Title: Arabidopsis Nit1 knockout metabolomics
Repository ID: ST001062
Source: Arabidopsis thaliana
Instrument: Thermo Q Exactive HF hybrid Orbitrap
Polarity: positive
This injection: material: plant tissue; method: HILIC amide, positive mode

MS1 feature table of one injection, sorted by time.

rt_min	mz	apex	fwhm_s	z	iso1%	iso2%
1.59	103.9556	1.5e6	2	-	-	-
1.60	191.0817	4.7e6	3	1	11	2
1.60	121.9663	3.0e6	2	1	3	-
1.60	174.1127	1.4e6	2	1	9	-
1.60	105.9538	1.3e6	2	-	-	-
1.61	116.0707	1.8e6	5	-	-	-
1.62	102.1279	4.0e6	3	-	-	-
1.62	88.0758	3.8e6	16	-	-	-
1.62	195.1229	1.6e6	7	-	-	-
1.62	834.5402	1.0e6	12	1	52	-
1.62	103.9556	5.6e6	2	-	-	-
1.62	105.9538	2.3e6	2	-	-	-
1.62	126.0551	2.1e6	6	1	8	-
1.62	123.9645	2.0e6	3	-	-	-
1.65	244.2274	2.8e6	3	1	15	-
1.65	151.0789	2.2e6	3	1	8	-
1.65	104.0707	2.1e6	3	1	6	-
1.65	322.0925	1.2e6	5	1	19	-
1.65	121.0398	1.1e6	2	-	-	-
1.67	123.0476	1.3e6	2	-	-	-
1.68	139.0503	2.2e6	7	1	9	-
1.69	214.2530	3.5e6	3	1	14	-
1.69	308.1244	1.6e6	3	1	16	-
1.70	96.0445	1.5e6	3	1	6	-
1.75	146.0635	4.2e6	8	-	-	-
1.75	116.0707	1.2e6	2	-	-	-
1.78	87.0554	4.0e6	3	1	4	-
1.79	206.1212	4.8e6	3	1	10	4
1.83	387.2018	9.9e5	5	1	27	-
1.85	535.1816	4.5e6	9	1	28	5
1.85	808.3030	3.5e6	10	1	45	13
1.85	813.2583	1.1e6	11	1	43	14
1.86	61.0399	9.8e5	3	-	-	-
1.88	303.1342	9.9e5	5	1	15	-
1.89	119.0527	1.3e6	3	1	6	-
1.90	130.0864	1.1e6	3	-	-	-
1.91	146.9804	3.0e6	5	-	-	-
1.92	122.0965	5.7e6	3	1	9	-
1.93	168.0657	2.2e6	18	-	-	-
1.94	146.9804	3.5e6	2	-	-	-
